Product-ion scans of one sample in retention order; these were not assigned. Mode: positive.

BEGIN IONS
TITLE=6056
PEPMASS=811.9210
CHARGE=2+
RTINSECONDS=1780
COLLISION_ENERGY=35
1223.4446 73
1222.5092 51
1166.5011 161
1165.5172 126
1067.4119 58
1066.4834 43
794.1452 156
788.9238 259
737.4429 999
736.6812 281
728.0460 41
723.5156 182
722.5853 41
681.4311 165
680.5416 540
666.9866 118
666.1898 52
END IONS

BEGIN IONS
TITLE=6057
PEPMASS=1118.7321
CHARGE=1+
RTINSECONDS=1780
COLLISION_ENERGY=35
1020.2886 546
984.4260 999
955.8842 225
817.7643 284
795.6377 474
740.4789 919
648.3145 653
637.7729 304
END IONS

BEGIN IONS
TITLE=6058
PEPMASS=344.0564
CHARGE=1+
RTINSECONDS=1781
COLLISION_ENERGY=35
311.8852 999
269.0457 342
268.1664 77
227.1713 180
226.0628 77
152.0539 320
151.0401 257
END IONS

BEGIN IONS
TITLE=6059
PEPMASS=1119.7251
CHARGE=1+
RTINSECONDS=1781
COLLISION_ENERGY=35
1101.4841 441
1025.4343 97
940.5280 202
910.4568 812
796.2527 563
795.2744 999
777.6573 248
437.0772 422
END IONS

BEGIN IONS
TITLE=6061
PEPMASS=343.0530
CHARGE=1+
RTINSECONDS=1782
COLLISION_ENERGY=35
311.0071 999
267.9684 376
226.0726 265
151.1276 507
END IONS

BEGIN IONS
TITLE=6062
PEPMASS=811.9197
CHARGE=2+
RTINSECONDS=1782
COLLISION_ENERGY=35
1223.4858 90
1222.5839 56
1166.5242 221
1165.4609 157
1164.4320 66
1067.5179 101
1066.3683 80
1065.4204 49
802.4367 61
794.4745 140
793.7214 59
789.0186 364
737.9741 323
737.3653 999
736.7059 535
728.2617 75
723.5616 161
722.8350 72
680.9467 592
680.2427 410
667.0056 170
666.1927 79
END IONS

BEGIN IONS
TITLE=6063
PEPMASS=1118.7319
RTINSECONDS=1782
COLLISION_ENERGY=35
1100.7869 999
1074.3942 297
1004.6908 441
987.7701 294
956.3928 744
940.2439 673
879.3757 632
809.4061 317
794.8187 937
557.3372 339
END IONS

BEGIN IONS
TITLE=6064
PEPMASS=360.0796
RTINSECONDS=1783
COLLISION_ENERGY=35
351.3297 317
350.7196 204
346.2452 75
345.3603 177
342.6939 207
341.7217 999
337.7939 153
329.2640 58
328.1793 122
324.1234 112
314.3242 62
313.1932 93
301.2304 193
294.9432 64
289.1400 146
277.2604 87
275.2701 53
267.1456 250
265.9052 138
260.1223 60
256.2278 95
223.0449 65
END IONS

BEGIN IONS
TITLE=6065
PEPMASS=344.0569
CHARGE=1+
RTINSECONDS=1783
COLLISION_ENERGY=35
311.9645 999
311.1877 143
269.0779 390
268.0881 100
227.0981 214
226.0346 60
152.0633 343
151.0615 281
END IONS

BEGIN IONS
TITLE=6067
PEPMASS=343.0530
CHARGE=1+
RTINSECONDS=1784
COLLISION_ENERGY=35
310.9992 999
267.9722 399
226.0334 235
192.1766 41
151.0557 533
END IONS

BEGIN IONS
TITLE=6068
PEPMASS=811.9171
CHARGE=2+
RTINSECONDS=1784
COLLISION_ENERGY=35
1223.5422 66
1222.5480 41
1166.5184 145
1165.5068 132
1164.4359 53
1067.5085 45
1066.4790 54
802.4959 54
794.1548 112
788.9811 260
737.5147 999
736.7382 389
723.5424 139
722.5852 49
680.9849 486
680.1575 233
666.8217 83
666.1022 50
END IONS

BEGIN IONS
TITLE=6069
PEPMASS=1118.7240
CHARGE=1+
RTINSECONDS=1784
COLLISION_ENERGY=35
1002.4580 548
969.9286 685
817.1014 810
798.4926 591
788.2993 880
665.5100 208
599.1523 425
539.2795 764
487.9967 999
445.0770 676
END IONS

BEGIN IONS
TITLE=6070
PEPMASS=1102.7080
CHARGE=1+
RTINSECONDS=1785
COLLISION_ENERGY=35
1084.4263 483
1044.4545 251
971.3213 65
893.2117 45
892.3923 159
891.3435 44
858.9954 48
746.4849 80
666.1749 999
665.2078 732
648.3250 305
647.2868 232
620.4507 52
608.3418 60
607.2495 97
599.3194 48
536.2668 47
505.2320 59
504.2093 55
487.2818 60
486.2861 255
485.3026 177
END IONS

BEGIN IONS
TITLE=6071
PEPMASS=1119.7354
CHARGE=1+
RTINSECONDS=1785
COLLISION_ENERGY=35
1081.3646 142
971.7069 251
965.5804 75
957.6606 785
939.2072 221
938.1965 93
891.1960 116
828.5673 104
817.9921 533
815.7896 58
795.2572 999
721.6177 318
557.3417 296
455.4604 186
END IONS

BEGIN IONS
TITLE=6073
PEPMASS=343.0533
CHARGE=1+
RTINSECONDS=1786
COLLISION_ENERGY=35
310.9696 999
268.0010 423
226.1470 232
151.0169 543
END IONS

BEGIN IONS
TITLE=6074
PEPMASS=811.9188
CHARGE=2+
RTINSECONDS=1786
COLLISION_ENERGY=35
1223.6322 97
1222.5280 66
1167.5132 44
1166.4337 152
1165.5011 127
1164.4226 67
1067.5370 58
1066.5120 76
802.5883 73
794.5069 80
793.8674 76
788.9741 300
738.3737 52
737.5435 999
736.8515 626
728.5457 92
723.2742 180
680.9683 635
680.1194 307
666.9295 212
666.1152 63
END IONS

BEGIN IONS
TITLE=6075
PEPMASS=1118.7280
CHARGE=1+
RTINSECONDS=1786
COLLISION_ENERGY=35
1020.3834 351
814.9016 999
681.4996 541
640.3193 471
557.4735 412
END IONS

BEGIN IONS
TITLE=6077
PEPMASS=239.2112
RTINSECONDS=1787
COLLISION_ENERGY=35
221.1914 999
207.9421 99
203.9240 68
203.2368 54
194.9292 68
180.9749 49
180.1464 101
176.8918 72
167.1620 70
133.1691 190
131.1354 51
88.9235 111
END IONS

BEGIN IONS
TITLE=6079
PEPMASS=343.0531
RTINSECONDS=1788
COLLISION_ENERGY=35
325.2344 57
311.0089 999
268.0516 383
226.1141 252
151.0484 544
END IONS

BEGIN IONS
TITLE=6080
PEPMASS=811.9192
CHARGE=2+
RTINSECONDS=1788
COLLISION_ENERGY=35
1223.5406 51
1222.5955 48
1166.5782 133
1165.5984 85
1164.5355 45
1067.4580 53
1066.4180 49
802.6003 49
794.4919 58
793.8688 57
789.0163 272
737.9527 215
737.1751 999
728.6677 41
723.5214 95
680.9775 317
680.2153 188
667.0191 75
666.1291 68
END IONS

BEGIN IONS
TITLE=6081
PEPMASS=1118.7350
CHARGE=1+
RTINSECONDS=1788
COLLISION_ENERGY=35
818.6855 710
794.5930 999
776.5782 352
742.3036 297
413.1963 304
END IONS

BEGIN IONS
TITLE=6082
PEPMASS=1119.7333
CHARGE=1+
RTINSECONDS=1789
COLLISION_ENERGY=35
957.4904 223
907.4175 844
903.5463 178
810.5844 610
808.1552 141
795.4656 999
563.2684 355
END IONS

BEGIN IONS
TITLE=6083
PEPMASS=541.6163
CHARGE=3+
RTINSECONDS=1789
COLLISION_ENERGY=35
736.9390 999
736.2441 259
525.7739 68
509.8924 109
491.5673 154
END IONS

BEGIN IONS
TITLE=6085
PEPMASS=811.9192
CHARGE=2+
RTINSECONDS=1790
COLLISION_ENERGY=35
1223.5389 72
1222.4402 48
1166.5732 148
1165.5385 86
1164.4758 42
1067.4886 51
1066.4150 49
794.0759 109
789.4935 72
788.8175 150
738.0220 184
737.2708 999
736.2767 85
728.6504 48
723.1884 118
680.9916 418
680.2159 204
666.8195 96
666.1999 63
END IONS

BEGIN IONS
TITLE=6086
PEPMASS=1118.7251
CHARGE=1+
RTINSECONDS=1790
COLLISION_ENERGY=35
1100.4799 595
1060.5781 788
1038.2914 999
946.5527 90
812.1373 150
641.8409 513
END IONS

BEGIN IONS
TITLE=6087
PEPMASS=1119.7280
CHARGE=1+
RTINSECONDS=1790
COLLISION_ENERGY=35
1101.3857 263
1071.3804 531
957.7053 278
795.5092 129
777.2023 999
701.0729 119
665.3567 499
370.2931 149
END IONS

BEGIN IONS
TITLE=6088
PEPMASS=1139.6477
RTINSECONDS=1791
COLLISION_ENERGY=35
1121.5947 384
1081.5399 999
1010.4249 41
END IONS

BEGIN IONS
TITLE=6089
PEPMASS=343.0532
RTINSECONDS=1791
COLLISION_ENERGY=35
325.3469 179
324.3008 95
311.0344 999
275.0258 46
268.0096 437
226.0500 228
151.0487 521
END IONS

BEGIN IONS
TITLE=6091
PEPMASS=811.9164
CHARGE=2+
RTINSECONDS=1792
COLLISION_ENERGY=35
1223.5328 64
1166.4990 145
1165.5032 94
1164.5532 44
1067.5424 52
1066.4939 52
802.4230 46
794.0660 94
788.9579 217
737.4786 999
736.6539 271
728.5009 45
723.6603 86
722.9222 71
680.9724 397
680.1395 207
666.9791 100
666.1644 42
END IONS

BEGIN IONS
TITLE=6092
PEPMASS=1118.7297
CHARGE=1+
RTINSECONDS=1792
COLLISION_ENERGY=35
1100.4054 704
987.2930 793
956.2744 970
938.6558 999
794.4407 902
696.4704 495
663.1274 265
580.2571 186
554.2574 738
547.0718 562
512.1845 539
END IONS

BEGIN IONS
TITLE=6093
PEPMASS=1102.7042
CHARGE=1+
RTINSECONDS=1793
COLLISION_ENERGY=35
1084.6545 400
1044.3302 248
989.1523 71
970.9301 49
893.5023 66
892.5161 122
891.4192 65
873.8711 44
834.9049 47
666.2544 999
665.2072 586
648.3984 244
647.3551 174
608.2783 102
607.2361 85
599.2875 54
514.4089 67
487.1956 63
486.2088 166
485.1867 208
339.2130 54
END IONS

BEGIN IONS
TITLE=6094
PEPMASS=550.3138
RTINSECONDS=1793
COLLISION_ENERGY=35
532.2557 999
514.3267 41
473.3265 164
450.3412 68
184.0002 448
END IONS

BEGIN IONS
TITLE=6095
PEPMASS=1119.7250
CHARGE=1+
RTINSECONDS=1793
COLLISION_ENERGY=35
1101.3009 269
1029.6604 91
988.2939 151
972.3479 999
957.2655 344
795.0904 141
762.8596 108
681.3792 243
399.3141 206
END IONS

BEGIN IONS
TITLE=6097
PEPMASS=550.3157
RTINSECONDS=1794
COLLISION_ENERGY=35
532.2804 999
473.3380 160
184.0812 384
END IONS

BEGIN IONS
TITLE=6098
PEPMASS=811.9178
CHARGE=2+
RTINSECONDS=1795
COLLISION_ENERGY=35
1223.4619 81
1222.6365 43
1167.4595 46
1166.5005 161
1165.5016 126
1164.4568 46
1067.3707 50
1066.3845 55
802.7213 56
794.5278 56
793.8441 63
789.0590 239
738.3961 59
737.5153 999
736.7877 533
728.2583 62
723.3807 192
680.9517 527
680.1782 224
666.6868 149
665.8593 45
END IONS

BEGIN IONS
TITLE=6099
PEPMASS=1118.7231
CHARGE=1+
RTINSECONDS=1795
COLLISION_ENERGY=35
1074.1672 999
1070.4954 521
987.3079 456
956.4572 747
794.2041 790
682.4535 396
664.3657 899
END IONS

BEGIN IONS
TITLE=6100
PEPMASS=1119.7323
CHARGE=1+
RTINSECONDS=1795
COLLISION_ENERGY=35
937.2567 278
839.6183 319
830.7279 266
795.5436 999
794.2852 278
764.1534 142
715.5776 249
648.1484 121
END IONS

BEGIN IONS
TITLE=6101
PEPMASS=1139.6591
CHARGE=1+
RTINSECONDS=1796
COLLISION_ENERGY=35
1121.5417 413
1082.5248 50
1081.5337 999
END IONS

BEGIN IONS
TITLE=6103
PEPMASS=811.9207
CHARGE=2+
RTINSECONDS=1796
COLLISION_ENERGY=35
1223.5527 50
1222.7061 50
1166.5056 134
1165.5007 91
1164.5370 47
1067.4669 51
794.3906 65
793.7789 54
789.5615 48
788.8899 215
738.0358 163
737.2022 999
723.5842 128
722.6501 49
681.0330 275
680.3619 262
666.9803 80
666.2148 61
END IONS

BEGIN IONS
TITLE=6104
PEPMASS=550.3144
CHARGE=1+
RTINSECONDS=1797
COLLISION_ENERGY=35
532.2754 999
473.3447 157
184.0295 435
END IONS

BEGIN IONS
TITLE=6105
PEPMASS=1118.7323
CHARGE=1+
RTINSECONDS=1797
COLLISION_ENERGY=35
1074.4282 84
1023.6654 75
956.7217 999
947.0483 75
920.3177 80
809.7732 209
804.5261 61
794.2893 145
679.0601 94
559.3725 178
END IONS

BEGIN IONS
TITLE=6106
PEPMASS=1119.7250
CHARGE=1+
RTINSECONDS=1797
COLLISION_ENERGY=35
1083.3486 238
1044.5439 221
1006.7273 485
973.4474 563
957.3428 999
904.9498 886
893.5687 253
795.3678 718
787.2062 410
706.7405 556
683.3695 313
589.1806 421
568.4061 651
445.2216 520
END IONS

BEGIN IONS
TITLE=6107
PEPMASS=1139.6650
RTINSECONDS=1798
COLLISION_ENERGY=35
1121.5933 380
1082.6343 44
1081.5513 999
1010.5096 40
END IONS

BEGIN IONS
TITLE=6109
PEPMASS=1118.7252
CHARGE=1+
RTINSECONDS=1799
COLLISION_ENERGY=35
1100.6177 276
1098.0303 175
1046.3773 583
1004.4216 105
1003.5542 344
956.0809 999
920.5602 88
819.3672 156
794.3293 786
793.2310 571
777.2865 564
676.3275 227
611.2465 226
END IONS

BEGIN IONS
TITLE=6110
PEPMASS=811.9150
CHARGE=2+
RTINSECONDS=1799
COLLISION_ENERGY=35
1223.5084 87
1222.5795 61
1167.4835 53
1166.4841 163
1165.4873 121
1164.5872 67
1067.5653 63
1066.4413 45
995.4927 44
802.5356 61
794.1435 142
789.4674 59
788.8193 217
738.5090 55
737.4794 999
736.7724 474
728.5482 54
723.6212 137
722.8415 62
680.9354 544
680.2037 255
666.6959 177
END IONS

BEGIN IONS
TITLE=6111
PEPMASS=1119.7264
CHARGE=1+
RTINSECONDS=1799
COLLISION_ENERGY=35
1101.1104 433
1048.7216 108
1029.4868 134
957.0104 999
859.3143 196
834.0588 367
795.2519 617
759.4740 182
680.4187 375
365.2777 166
END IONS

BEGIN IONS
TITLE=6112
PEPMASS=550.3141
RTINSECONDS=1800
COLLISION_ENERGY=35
532.3290 999
473.3311 80
183.9947 383
END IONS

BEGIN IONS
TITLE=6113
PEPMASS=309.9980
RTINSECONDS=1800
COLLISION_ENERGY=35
282.0336 999
267.9305 391
247.1552 85
246.0408 533
245.2788 73
244.0388 313
240.0034 40
210.1590 40
209.1145 63
208.1056 42
203.9604 201
202.0809 88
177.1266 56
END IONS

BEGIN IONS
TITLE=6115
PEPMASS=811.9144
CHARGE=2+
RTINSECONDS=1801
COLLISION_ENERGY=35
1223.5601 82
1166.5220 163
1165.5139 99
1164.4792 66
1067.5449 59
1066.5999 65
802.6755 65
794.1877 83
789.4822 79
788.8380 228
737.4831 999
736.7592 435
728.2533 58
723.4647 167
681.4522 145
680.6492 513
679.7790 72
666.8381 113
666.1213 71
END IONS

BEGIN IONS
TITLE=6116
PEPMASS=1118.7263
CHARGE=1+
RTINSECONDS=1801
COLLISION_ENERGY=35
1082.1431 124
956.1119 999
920.2709 83
884.3036 72
836.3463 255
818.5992 155
794.5605 73
793.5696 242
792.7396 201
776.0915 249
738.1365 71
719.2777 58
486.7736 75
449.3754 152
366.9892 43
END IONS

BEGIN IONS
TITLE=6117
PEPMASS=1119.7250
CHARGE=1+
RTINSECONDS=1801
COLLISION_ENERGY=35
957.2120 999
955.1208 47
937.1973 605
819.4094 156
795.4669 450
794.5826 369
706.3150 480
661.1838 171
460.2735 327
END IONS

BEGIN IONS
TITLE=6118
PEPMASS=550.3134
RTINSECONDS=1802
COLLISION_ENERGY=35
532.3900 999
473.2951 75
184.1280 525
END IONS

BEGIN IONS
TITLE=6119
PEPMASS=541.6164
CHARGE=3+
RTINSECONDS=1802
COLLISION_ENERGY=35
737.3803 183
736.7353 999
526.0341 76
509.8505 112
498.1057 42
491.4031 140
END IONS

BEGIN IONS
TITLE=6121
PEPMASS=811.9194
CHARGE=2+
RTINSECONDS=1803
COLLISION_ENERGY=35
1223.6210 62
1166.5808 128
1165.6277 102
1164.5796 52
1067.4678 44
1066.4858 43
794.0936 87
788.8904 178
737.4274 999
736.5236 205
723.3043 111
681.5270 79
680.6904 474
679.8486 96
666.8138 123
666.1931 48
END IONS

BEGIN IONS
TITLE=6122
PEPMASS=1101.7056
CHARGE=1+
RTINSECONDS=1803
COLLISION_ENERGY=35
1084.5082 487
1074.3563 67
1044.5181 231
1043.8053 51
989.5809 68
893.4412 82
892.5197 87
891.4723 66
666.3427 999
665.2496 772
648.3955 244
647.3528 202
608.3500 92
607.3528 50
536.3471 59
514.2542 50
504.4880 48
486.2765 128
485.3590 164
391.3376 41
372.3156 59
339.2134 116
END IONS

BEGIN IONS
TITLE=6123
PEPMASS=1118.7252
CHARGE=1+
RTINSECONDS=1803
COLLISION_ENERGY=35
1100.3351 146
1026.1155 105
984.4260 183
963.6846 113
956.5082 451
955.3069 97
938.3048 107
920.4357 170
821.0437 446
794.4031 999
793.4548 85
741.6376 262
705.6235 268
647.4794 195
END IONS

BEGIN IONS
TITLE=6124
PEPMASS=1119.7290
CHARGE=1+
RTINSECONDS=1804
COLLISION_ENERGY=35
1101.4448 491
1090.7799 960
1032.8716 320
943.0511 107
939.0380 223
877.4199 378
795.9041 207
795.2515 999
794.6438 311
706.4839 283
678.0016 249
END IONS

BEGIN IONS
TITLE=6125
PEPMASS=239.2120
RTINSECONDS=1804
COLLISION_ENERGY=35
233.2205 131
222.0553 252
221.1005 999
215.8700 203
211.2624 389
202.9637 291
202.0642 156
195.0252 42
193.1177 299
169.0265 130
166.8802 67
165.8963 63
159.0161 105
157.0822 80
145.9512 182
133.1393 562
108.9856 67
97.0542 55
89.1013 122
END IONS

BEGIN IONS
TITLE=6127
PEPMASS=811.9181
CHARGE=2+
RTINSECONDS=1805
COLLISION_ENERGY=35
1223.4983 70
1222.5479 50
1166.4706 164
1165.4773 140
1164.4248 74
1067.4749 71
1066.5275 53
1065.5054 41
802.6367 65
794.9917 42
794.1357 128
788.9556 290
737.4675 999
736.8008 590
728.5687 88
723.5989 162
722.9799 75
680.9412 460
680.1435 263
666.9330 122
666.1920 77
END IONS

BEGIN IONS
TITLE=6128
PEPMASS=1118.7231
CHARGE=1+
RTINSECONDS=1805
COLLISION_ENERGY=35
1100.5186 261
1029.0542 110
998.5549 96
956.2682 999
893.5770 230
836.5737 100
794.4221 289
776.8569 106
731.4362 335
681.2497 93
END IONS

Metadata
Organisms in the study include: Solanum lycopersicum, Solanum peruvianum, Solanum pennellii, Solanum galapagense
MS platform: LTQ-FT (Thermo Fisher Scientific)
Sample: organism: Solanum lycopersicum; cultivar: Micro-Tom; tissue: fruit
Data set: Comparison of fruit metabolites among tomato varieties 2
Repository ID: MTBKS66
